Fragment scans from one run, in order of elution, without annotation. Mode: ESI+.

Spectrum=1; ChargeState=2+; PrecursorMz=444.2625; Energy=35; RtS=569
   peak_mz  rel. int.
   129.104          1
   147.039          1
   231.151         12
   248.091          1
   266.263          5
   284.196          3
   311.827          4
   371.442         10
   380.416        100
   421.558          1
   435.281          2
   436.044          8
   525.404          1
   595.552          1
   604.515          3
   622.481         42
   623.479         11
   723.622          2
   741.544          4
   759.573         11
   760.675          4

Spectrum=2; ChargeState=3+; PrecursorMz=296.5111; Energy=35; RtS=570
   peak_mz  rel. int.
   129.168          1
   147.049          4
   230.183          2
   231.219          1
   249.122          4
   255.946          3
   279.359          5
   279.960          3
   285.381         27
   290.964        100
   291.783          3
   311.988         13
   353.947          7
   362.674          5
   363.345          1
   371.633          9
   372.412          4
   380.456         13
   381.374          2
   412.308          1
   458.383          2

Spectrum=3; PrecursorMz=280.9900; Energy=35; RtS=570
   peak_mz  rel. int.
   129.939          2
   168.952          1
   174.845          1
   202.071          2
   205.028          2
   206.959          3
   235.043          2
   239.798        100
   247.225          3
   248.771          1
   252.054          2
   257.106          3
   263.117          2
   265.170          7
   267.069          1
   272.089          7
   272.766          5
   274.044          4
   275.006          3

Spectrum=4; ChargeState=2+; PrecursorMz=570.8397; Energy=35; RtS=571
   peak_mz  rel. int.
   284.297         14
   364.366          6
   382.272          7
   412.368          5
   489.068        100
   490.061          7
   498.233         30
   507.173          7
   519.556         11
   541.589          7
   553.684          9
   562.207        100
   563.058         13
   622.488         10
   623.558          5
   729.602         13
   759.614          9
   857.649         54
   858.634         25
   859.727          7
   887.648         11
   994.754          9

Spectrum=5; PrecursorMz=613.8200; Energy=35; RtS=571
   peak_mz  rel. int.
   234.899         33
   513.363         27
   542.201         66
   558.862         17
   567.511         41
   569.810         36
   571.140         16
   585.603        100
   590.219         27
   591.546         94
   595.230         64
   598.116         69

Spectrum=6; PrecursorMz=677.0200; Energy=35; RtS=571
   peak_mz  rel. int.
   530.264          5
   561.877         12
   562.966         26
   573.524          8
   596.493         44
   617.440          7
   630.563         51
   631.413         14
   633.561         24
   654.494        100
   655.739         30
   667.818         78

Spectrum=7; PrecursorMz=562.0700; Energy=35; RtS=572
   peak_mz  rel. int.
   284.258         20
   421.258         21
   445.948         33
   449.205          6
   490.853         27
   514.103         20
   514.909          7
   516.237         58
   520.699         14
   522.154         40
   524.881         51
   525.655         13
   534.806         25
   537.186         16
   538.600         13
   539.399        100
   540.424         30
   542.419         35
   543.761         27
   546.258         67
   547.362         34
   553.312         15

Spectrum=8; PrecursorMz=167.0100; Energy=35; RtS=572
   peak_mz  rel. int.
    59.957          5
   110.083          6
   120.059         36
   120.967        100
   122.162          4
   123.057          4
   124.117          5
   128.948          3
   131.909          5
   136.070          6
   136.958         12
   138.095          7
   139.010         15
   139.909          4
   148.973         28
   149.972         20
   151.069          6
   161.123          8
   161.901          2

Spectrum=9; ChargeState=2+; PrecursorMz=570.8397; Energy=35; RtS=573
   peak_mz  rel. int.
   284.135         10
   364.494          5
   412.360          5
   429.406          6
   480.201          6
   489.130         73
   489.977          8
   498.169         27
   507.007          4
   519.446         12
   553.321          7
   562.195        100
   563.059         13
   622.482         12
   729.637          7
   746.619          5
   759.569          8
   857.594         37
   858.721         19
   859.621          6
   887.611          9
   994.822          8

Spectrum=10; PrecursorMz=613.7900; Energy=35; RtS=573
   peak_mz  rel. int.
   299.298          6
   313.992          6
   386.172         26
   396.998          6
   466.410          9
   492.412         17
   516.445         12
   561.239          7
   564.825         30
   566.285         18
   567.286         44
   568.163         15
   569.069          8
   583.107        100
   590.290         62
   591.002         34
   593.459         20
   595.469         23
   597.824         75
   598.689         24

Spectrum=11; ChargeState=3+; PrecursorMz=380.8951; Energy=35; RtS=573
   peak_mz  rel. int.
   147.079          8
   231.146          6
   251.280         27
   284.184          6
   303.398          7
   311.837        100
   312.977          6
   364.303          7
   365.420         10
   369.505         30
   371.458          8
   375.347         12
   429.606         14
   488.954         53
   489.589         29
   498.159         20
   501.456          9
   506.864         16
   507.508          9
   519.440         53
   520.429         11
   622.479         17

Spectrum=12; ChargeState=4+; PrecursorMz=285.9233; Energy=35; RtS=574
   peak_mz  rel. int.
   146.927         10
   229.872          6
   231.125          9
   234.813         24
   248.125          7
   251.360         45
   254.080         31
   260.295         13
   270.427         15
   274.975         14
   277.379        100
   296.686          9
   298.427          7
   303.401          7
   311.857         50
   326.416         59
   332.405         25
   338.481         57
   380.461         14
   382.402         11
   412.278          9
   429.374          9

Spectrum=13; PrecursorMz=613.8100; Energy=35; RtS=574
   peak_mz  rel. int.
   595.280        100

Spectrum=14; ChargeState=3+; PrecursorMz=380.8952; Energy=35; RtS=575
   peak_mz  rel. int.
   251.332         15
   260.257          6
   284.130          6
   311.911        100
   338.291          7
   365.299          8
   366.031          7
   369.302         13
   369.916         13
   371.663         10
   375.372         16
   429.618         16
   488.954         59
   489.623         29
   498.105         17
   501.574          7
   506.941         13
   507.629         11
   519.445         38
   520.437         12
   622.436         17
   623.493          6

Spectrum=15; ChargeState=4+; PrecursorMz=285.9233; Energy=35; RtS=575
   peak_mz  rel. int.
   147.060         11
   229.778          7
   231.205          7
   234.585         25
   251.339         49
   254.071         53
   260.174         12
   270.302         20
   271.116          8
   274.907         13
   277.347        100
   291.083         11
   303.512         10
   311.869         67
   326.577         74
   332.445         28
   338.406         61
   380.430         16
   382.395         19
   412.361          8
   429.275          9
   458.372          7

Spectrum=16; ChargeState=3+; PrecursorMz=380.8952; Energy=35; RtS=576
   peak_mz  rel. int.
   147.029          7
   251.154         15
   251.791          7
   311.872        100
   312.868          7
   365.328          7
   365.952          6
   369.397         21
   370.126          6
   371.495         10
   375.178         11
   429.587         18
   489.099         76
   489.945          8
   497.996         20
   501.435          7
   507.076         21
   508.065          7
   519.399         48
   520.527         13
   541.570          9
   622.483         19

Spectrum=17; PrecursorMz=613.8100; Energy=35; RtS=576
   peak_mz  rel. int.
   272.091         25
   455.453         20
   544.570         28
   554.032         45
   568.445         27
   583.076         28
   590.124         41
   591.254         11
   594.866         62
   597.497         44
   598.940         36
   601.699        100
   603.595         13

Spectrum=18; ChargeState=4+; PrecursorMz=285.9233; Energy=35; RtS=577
   peak_mz  rel. int.
   147.035          8
   229.749          8
   231.004          9
   234.590         23
   248.255          7
   251.315         45
   254.023         57
   260.138         12
   270.320         21
   274.894         20
   277.354        100
   298.347          6
   303.159          7
   311.937         64
   326.414         52
   327.120          9
   332.523         31
   338.510         56
   380.315         17
   382.378         17
   429.524          6
   519.477          8

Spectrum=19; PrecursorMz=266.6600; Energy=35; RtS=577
   peak_mz  rel. int.
   129.146          2
   147.062          2
   224.886          4
   231.198          1
   239.957          2
   258.144        100
   258.774          9
   260.846          2

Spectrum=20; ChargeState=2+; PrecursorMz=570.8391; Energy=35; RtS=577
   peak_mz  rel. int.
   249.179          5
   284.060         17
   364.422          6
   480.390          6
   489.040         60
   490.085         13
   498.106         29
   507.270          5
   519.565          8
   553.088          4
   561.959         33
   562.630        100
   622.413         15
   729.564         11
   730.597          5
   759.435          6
   839.679          8
   857.657         61
   858.622         28
   887.632         10
   888.613          7
   994.639          5

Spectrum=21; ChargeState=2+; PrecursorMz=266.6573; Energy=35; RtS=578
   peak_mz  rel. int.
   129.034          2
   147.056          2
   224.884          4
   225.879          2
   239.471          1
   240.217          2
   248.215          1
   249.415          2
   258.155        100
   258.794         13
   260.577          3
   369.326          3
   386.344          3
   387.365          3
   404.315          5

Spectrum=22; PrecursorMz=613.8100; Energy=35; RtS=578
   peak_mz  rel. int.
   328.965         48
   404.442         18
   455.474         66
   464.539         36
   517.368         44
   520.569         25
   531.126         33
   561.223         13
   567.747         22
   578.200         20
   582.818         71
   595.246         74
   604.604        100

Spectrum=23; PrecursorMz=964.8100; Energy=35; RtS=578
   peak_mz  rel. int.
   385.085         31
   748.628         43
   810.098         22
   852.569        100

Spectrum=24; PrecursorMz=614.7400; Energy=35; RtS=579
   peak_mz  rel. int.
   417.815         26
   499.211          8
   518.257          4
   552.052         22
   567.998        100
   568.736         42
   573.191          6
   586.959          5
   588.155          8
   592.032         37
   597.540          6
   599.290         51

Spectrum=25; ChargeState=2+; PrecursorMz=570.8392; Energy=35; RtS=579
   peak_mz  rel. int.
   254.259          5
   284.198         12
   285.260          4
   412.363          5
   480.112          5
   489.081         85
   490.063          9
   498.230         22
   519.404         11
   553.549          5
   562.247        100
   563.041         31
   622.528         10
   729.589         11
   730.718          5
   759.534         11
   857.674         54
   858.652         24
   859.642          7
   887.667         11
   888.560          4
   994.709          6

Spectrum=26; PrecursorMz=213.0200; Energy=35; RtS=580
   peak_mz  rel. int.
    86.069          1
   127.034          8
   128.971          2
   146.170          1
   154.833          1
   166.884        100
   169.179          1
   177.197          4
   182.083          6
   183.219          6
   185.239          1
   188.780          5
   191.138         24
   195.066         16
   196.173          5
   205.168         16

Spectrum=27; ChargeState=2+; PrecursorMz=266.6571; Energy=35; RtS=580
   peak_mz  rel. int.
   129.075          2
   147.002          1
   224.872          4
   225.905          3
   239.521          1
   249.006          2
   258.240        100
   260.549          1
   348.332          1
   364.396          1
   369.303          2
   386.304          3
   387.381          3
   404.342          4

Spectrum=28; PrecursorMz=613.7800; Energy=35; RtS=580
   peak_mz  rel. int.
   357.213         18
   470.001         57
   475.946         39
   521.437         13
   549.027         11
   567.800         38
   582.015         73
   591.944         98
   595.248         72
   596.694         55
   597.772        100
   599.573         73

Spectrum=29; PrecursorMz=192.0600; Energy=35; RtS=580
   peak_mz  rel. int.
   106.979          8
   120.046          6
   121.846         12
   145.895         23
   147.004         11
   150.894         25
   156.079         31
   164.010          8
   165.092         22
   168.908        100
   174.096         34
   177.847         13

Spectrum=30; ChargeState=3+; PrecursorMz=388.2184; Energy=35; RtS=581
   peak_mz  rel. int.
   319.385          6
   333.960        100
   334.771          8
   339.837         78
   345.642         16
   362.618         11
   368.431          7
   373.845         10
   377.053         37
   382.641         22
   429.539          7
   433.340          5
   440.523         23
   470.742          4
   495.531          6
   500.877          6
   508.926         25
   509.659         18
   518.248          5
   543.728          8
   552.643         16
   626.505          6

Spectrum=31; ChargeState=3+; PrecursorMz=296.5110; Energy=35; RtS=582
   peak_mz  rel. int.
   130.085          3
   147.076         12
   216.144          8
   230.176          2
   249.179         12
   266.259          3
   275.902          7
   279.316         20
   285.272         68
   290.929        100
   311.851         43
   345.247          2
   353.948         30
   362.844         25
   371.644         27
   372.405          9
   376.847          2
   380.442         50
   412.376          6
   458.397          6
   476.389          2
   587.382          3

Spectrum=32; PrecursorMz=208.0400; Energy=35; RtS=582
   peak_mz  rel. int.
   111.893          4
   114.041          8
   133.947          4
   136.046         15
   138.118         13
   141.113         17
   146.968         24
   150.956         40
   152.074         29
   163.198          8
   163.998         28
   167.021         82
   172.157         28
   179.226          7
   180.123         11
   185.017         17
   188.163          5
   190.030         69
   191.166         31
   195.209          4
   195.888         32
   199.066        100

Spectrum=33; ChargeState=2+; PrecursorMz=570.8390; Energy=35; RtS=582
   peak_mz  rel. int.
   254.220          6
   284.111         14
   364.399          6
   412.302          5
   489.308        100
   498.147         23
   498.998          4
   507.167          4
   519.403         18
   553.345          4
   562.172         87
   563.106         27
   622.457         13
   623.570          5
   729.518         10
   746.579          4
   759.443          9
   857.641         41
   858.653         23
   887.657         12
   888.596          5
   994.772          6

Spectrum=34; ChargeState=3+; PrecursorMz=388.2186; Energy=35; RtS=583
   peak_mz  rel. int.
   254.213          4
   333.646         43
   334.269         45
   339.911        100
   345.884          8
   362.401         12
   367.843          5
   373.644         13
   376.537         14
   377.156         22
   382.609         40
   429.428          4
   431.662          5
   432.853          5
   440.590         29
   479.398          5
   504.959          6
   509.225         36
   518.081          4
   543.823          5
   544.490          7
   552.665         10

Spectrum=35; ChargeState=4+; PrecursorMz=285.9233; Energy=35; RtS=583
   peak_mz  rel. int.
   146.975         10
   229.624          7
   234.597         25
   251.273         52
   254.116         40
   260.220         11
   270.250         12
   275.012         27
   277.433        100
   303.329         11
   311.905         43
   326.404         48
   332.405         24
   338.504         61
   361.456          5
   365.491          8
   371.542          6
   380.506         24
   382.333         12
   412.339          9
   458.395          7
   519.406          6

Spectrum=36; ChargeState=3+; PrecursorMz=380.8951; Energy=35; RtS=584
   peak_mz  rel. int.
   251.280         30
   303.321          6
   311.831        100
   326.304          7
   360.072         11
   364.221          7
   365.472         16
   369.417         30
   371.445         11
   372.364          7
   429.497         18
   458.434          5
   489.064         82
   497.892         12
   498.511         12
   501.427          6
   502.509          5
   507.143         25
   519.408         47
   520.459         14
   541.591         12
   622.431         24

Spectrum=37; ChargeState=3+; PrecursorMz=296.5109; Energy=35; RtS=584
   peak_mz  rel. int.
   129.032          2
   147.057          9
   216.247         10
   248.140          2
   249.098          8
   275.963          4
   279.323         20
   285.246         49
   287.295          3
   290.951        100
   311.753         28
   312.386          6
   345.325          2
   353.976         22
   362.818         13
   371.765         17
   372.471          6
   380.461         30
   412.326          5
   458.440          5
   459.536          2
   476.475          2

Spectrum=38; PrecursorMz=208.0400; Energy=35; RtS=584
   peak_mz  rel. int.
   110.051         15
   111.949          9
   133.006         21
   138.148          3
   146.871         21
   148.152         32
   150.954         17
   163.919          9
   164.908          9
   167.021        100
   179.799          4
   188.799          8
   190.112         25
   191.141         38
   194.983         17

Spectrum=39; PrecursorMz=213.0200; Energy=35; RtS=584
   peak_mz  rel. int.
    94.880          8
   109.849          9
   123.070         17
   177.158         35
   191.196         36
   194.980        100
   196.015         23
   205.194         61

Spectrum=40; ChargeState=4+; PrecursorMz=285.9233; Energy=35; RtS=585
   peak_mz  rel. int.
   147.032          6
   229.885          8
   231.175          8
   234.668         28
   248.092         10
   251.211         48
   254.045         45
   260.213         12
   270.441         16
   274.893         18
   277.355        100
   303.447          5
   311.887         61
   326.499         60
   332.360         19
   338.467         53
   365.392          8
   380.462         14
   382.313         12
   412.349          6
   429.620         12
   458.421          8

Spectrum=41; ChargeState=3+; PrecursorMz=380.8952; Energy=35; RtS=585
   peak_mz  rel. int.
   147.003         10
   231.072         10
   251.289         24
   284.094          7
   303.175          8
   311.867        100
   359.988          6
   365.512         14
   369.258         27
   371.230         10
   371.867          8
   412.285          6
   429.478         18
   489.100         78
   493.064          6
   498.122         28
   501.486          8
   507.099         22
   519.430         56
   520.474         13
   622.458         24
   623.528          8

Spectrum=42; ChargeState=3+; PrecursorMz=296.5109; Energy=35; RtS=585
   peak_mz  rel. int.
   130.047          3
   147.018          6
   216.169         10
   231.168          4
   248.095          4
   249.177          9
   275.934          6
   279.384         26
   284.648          7
   285.254         37
   290.959        100
   311.806         24
   353.908         20
   362.642         13
   363.436          3
   371.719         24
   372.450          5
   376.841          3
   380.420         33
   412.353          6
   458.460          4
   476.379          2

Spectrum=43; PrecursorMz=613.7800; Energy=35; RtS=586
   peak_mz  rel. int.
   535.458         57
   590.884        100
   596.113         42

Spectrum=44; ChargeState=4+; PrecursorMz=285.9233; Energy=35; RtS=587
   peak_mz  rel. int.
   147.085         10
   229.862          8
   231.134          6
   234.711         19
   251.322         52
   254.048         36
   260.188         14
   270.386         11
   274.776         11
   277.354        100
   290.972          9
   296.607          5
   303.358         11
   311.876         50
   326.456         55
   332.503         25
   338.410         56
   380.229         11
   382.446         11
   429.338          7
   458.430          9
   519.479          5

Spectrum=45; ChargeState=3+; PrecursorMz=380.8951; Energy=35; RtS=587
   peak_mz  rel. int.
   147.041          6
   231.081          6
   251.266         23
   284.247          6
   311.855        100
   360.093          8
   361.320          5
   364.343          7
   365.522          9
   369.400         38
   371.469         14
   412.296          6
   429.332         11
   429.965          9
   489.101         87
   498.180         22
   501.429          7
   507.080         23
   519.436         54
   520.527         13
   541.707         11
   622.458         17

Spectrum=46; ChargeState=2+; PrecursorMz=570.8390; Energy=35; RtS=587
   peak_mz  rel. int.
   249.181          9
   284.170         21
   364.305         10
   382.431         10
   488.933        100
   489.583         38
   498.120         44
   507.185         14
   519.414         16
   553.246         14
   561.998         81
   562.706         83
   622.458         17
   729.594         21
   741.631          8
   746.692         10
   759.508         17
   840.760          8
   857.701         91
   858.814         34
   887.606         13
   994.673         10

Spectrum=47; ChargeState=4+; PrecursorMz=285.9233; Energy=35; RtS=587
   peak_mz  rel. int.
   147.047          8
   229.693          8
   231.250          7
   234.728         22
   251.311         47
   254.050         47
   260.186         11
   270.315         18
   274.859         17
   277.456        100
   303.174          7
   311.906         52
   326.383         57
   327.060          7
   332.488         33
   338.427         60
   375.460          7
   380.453         13
   382.264         15
   412.335         10
   429.622          8
   519.486          9

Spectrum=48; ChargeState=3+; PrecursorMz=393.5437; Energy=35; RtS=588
   peak_mz  rel. int.
   314.688          6
   324.693         19
   339.154         89
   345.033         75
   351.150          7
   368.324          6
   372.055          4
   373.173         11
   378.699          6
   382.324         28
   387.990        100
   440.444          8
   448.366         11
   449.049          4
   457.567          4
   503.633          9
   508.495          5
   512.002          5
   517.034         32
   552.148         33
   560.429         18
   561.124         10

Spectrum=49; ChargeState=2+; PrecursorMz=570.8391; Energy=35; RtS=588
   peak_mz  rel. int.
   231.162          4
   254.188          4
   284.215         17
   364.294          9
   382.313          8
   489.120         86
   498.082         24
   507.226          9
   519.587          7
   554.063          5
   562.257        100
   563.148          4
   622.440         10
   729.612          8
   746.539          5
   759.613         10
   839.607          5
   857.681         53
   858.739         28
   887.717         10
   994.782          4
   995.777          5

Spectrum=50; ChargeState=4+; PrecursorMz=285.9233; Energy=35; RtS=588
   peak_mz  rel. int.
   147.067          7
   231.139          6
   234.640         25
   251.287         46
   254.176         41
   260.272         11
   270.248         13
   274.860          8
   277.345        100
   296.728          5
   303.259          6
   311.915         55
   326.395         48
   327.018          9
   332.543         25
   338.465         44
   375.733          6
   380.454         19
   382.315         12
   412.336          7
   429.418          6
   458.501          5

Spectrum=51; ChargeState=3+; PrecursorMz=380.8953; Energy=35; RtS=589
   peak_mz  rel. int.
   147.045          7
   231.215          7
   251.319         20
   254.224          6
   284.262          7
   311.875        100
   338.535          9
   365.561         12
   369.367         28
   371.523         19
   412.290          6
   429.374          8
   429.987          8
   489.116         78
   489.967         11
   498.062         15
   507.172         22
   519.429         48
   520.537         16
   541.787          6
   622.479         19
   623.479          7

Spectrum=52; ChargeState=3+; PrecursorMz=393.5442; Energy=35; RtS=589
   peak_mz  rel. int.
   314.986          5
   324.707         25
   330.536          5
   339.098         73
   339.809          8
   345.081         69
   351.098         10
   368.041          8
   373.841          9
   382.270         29
   388.048        100
   440.224          5
   440.922          7
   448.616          9
   463.417          5
   478.611          6
   508.558          7
   512.166          9
   516.960         30
   551.852         20
   552.465         14
   560.610         26

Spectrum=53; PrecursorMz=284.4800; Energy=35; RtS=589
   peak_mz  rel. int.
   109.951          4
   147.081          2
   155.984          3
   169.129          2
   180.014          3
   183.130          7
   208.205          2
   210.166          2
   221.186          4
   228.237          3
   235.140         18
   236.115          2
   243.041          3
   244.245        100
   248.133          4
   249.140          3
   253.143          9
   261.298          2
   264.157          2
   266.242         20
   269.309         15
   273.217          2

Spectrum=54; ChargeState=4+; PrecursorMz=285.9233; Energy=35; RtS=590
   peak_mz  rel. int.
   130.037          7
   146.937          8
   231.064          9
   234.701         33
   238.579          8
   251.328         61
   254.156         54
   260.230         15
   270.404         22
   274.972         20
   277.360        100
   298.474          6
   311.880         73
   326.301         61
   326.906         19
   332.423         33
   338.393         54
   339.075         11
   380.533         28
   382.359         19
   412.445         12
   429.661         15

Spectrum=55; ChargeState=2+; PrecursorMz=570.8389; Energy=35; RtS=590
   peak_mz  rel. int.
   284.127         15
   364.282          8
   382.460          5
   412.361          6
   429.569          6
   489.143         95
   498.139         24
   506.939          7
   519.448         12
   553.300          7
   553.935          6
   562.234        100
   562.981         11
   622.457         11
   729.475         11
   741.547          5
   746.584          7
   759.560         12
   857.641         55
   858.655         22
   887.633         10
   994.751          7

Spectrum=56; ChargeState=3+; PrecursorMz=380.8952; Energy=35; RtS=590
   peak_mz  rel. int.
   231.152          8
   251.292         20
   303.258          8
   311.866        100
   326.632          6
   364.360         10
   365.308          7
   366.070          6
   369.451         34
   371.505          7
   412.339          6
   429.363          8
   489.065         84
   490.073          8
   498.114         20
   501.428          8
   507.159         26
   519.367         49
   520.418         18
   541.686         10
   622.384         23
   623.444         10

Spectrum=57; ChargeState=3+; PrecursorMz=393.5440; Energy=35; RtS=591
   peak_mz  rel. int.
   324.864         15
   333.971          5
   339.280         72
   345.036         79
   345.864          4
   351.050          8
   368.318          7
   373.195          5
   373.984          8
   375.121          6
   382.459         26
   388.038        100
   440.265         10
   448.515          9
   508.456          7
   512.180          7
   517.141         40
   526.187          6
   552.081         47
   552.993          5
   560.342          9
   560.990          7

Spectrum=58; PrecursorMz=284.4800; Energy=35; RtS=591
   peak_mz  rel. int.
   110.009          4
   146.977          2
   156.083          2
   183.090          7
   207.126          1
   211.126          1
   221.211          2
   223.885          1
   228.229          1
   235.249         14
   242.900          2
   244.215        100
   248.101          3
   249.120          2
   250.204          2
   253.193          7
   261.222          2
   266.256         17
   269.219         12
   270.092          2
   273.078          3
   278.204          2

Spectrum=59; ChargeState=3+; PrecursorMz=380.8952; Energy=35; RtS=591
   peak_mz  rel. int.
   231.108          7
   251.333         27
   284.153          6
   311.900        100
   364.330          9
   365.543         11
   369.264         20
   369.883         10
   371.312         10
   429.495         18
   488.967         51
   489.596         36
   497.938         12
   498.679          8
   501.441          7
   506.903         15
   507.711         11
   519.383         54
   520.443         16
   541.584          8
   622.437         17
   623.495          7

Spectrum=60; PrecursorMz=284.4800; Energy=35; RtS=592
   peak_mz  rel. int.
   110.054          4
   146.936         13
   155.925          9
   180.042          3
   184.986          3
   207.182          5
   213.163          2
   228.205          4
   229.261          3
   235.178         16
   244.115        100
   244.783         38
   248.084          4
   249.080         14
   253.167          7
   263.995          2
   266.202         58
   267.173         13
   268.984         11
   269.710         15
   273.187          5
   279.267          5

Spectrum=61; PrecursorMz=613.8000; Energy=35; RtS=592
   peak_mz  rel. int.
   235.164         24
   299.854         30
   333.911         23
   539.622          6
   562.618        100
   570.120         16
   577.097         41
   582.009         67
   584.311         11
   590.636         42
   596.624         17

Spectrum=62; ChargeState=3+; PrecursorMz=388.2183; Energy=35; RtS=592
   peak_mz  rel. int.
   306.550          8
   319.942          9
   328.403          7
   333.764         42
   334.508         20
   339.734        100
   340.462          9
   345.467          9
   346.071          6
   362.672         17
   370.772          8
   373.832         16
   376.833         25
   377.518         12
   382.737         32
   431.656          7
   432.562          7
   440.328         17
   441.153         10
   509.161         24
   543.659          6
   552.500          9

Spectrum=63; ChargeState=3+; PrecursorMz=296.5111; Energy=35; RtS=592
   peak_mz  rel. int.
   146.913          4
   216.053          2
   231.191          1
   249.183          3
   255.969          1
   276.282          3
   279.541          7
   280.972          1
   285.266         25
   286.018          1
   290.959        100
   311.891         12
   312.754          2
   354.059          9
   362.763          6
   363.573          1
   371.715         10
   372.447          3
   380.495         18
   381.411          1
   412.304          2
   458.387          1

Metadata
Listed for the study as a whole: food metagenome, blank sample
MS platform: LTQ-FT (Thermo Fisher Scientific)
Sample: organism: food metagenome; food: Cheeses (processed)
Dataset: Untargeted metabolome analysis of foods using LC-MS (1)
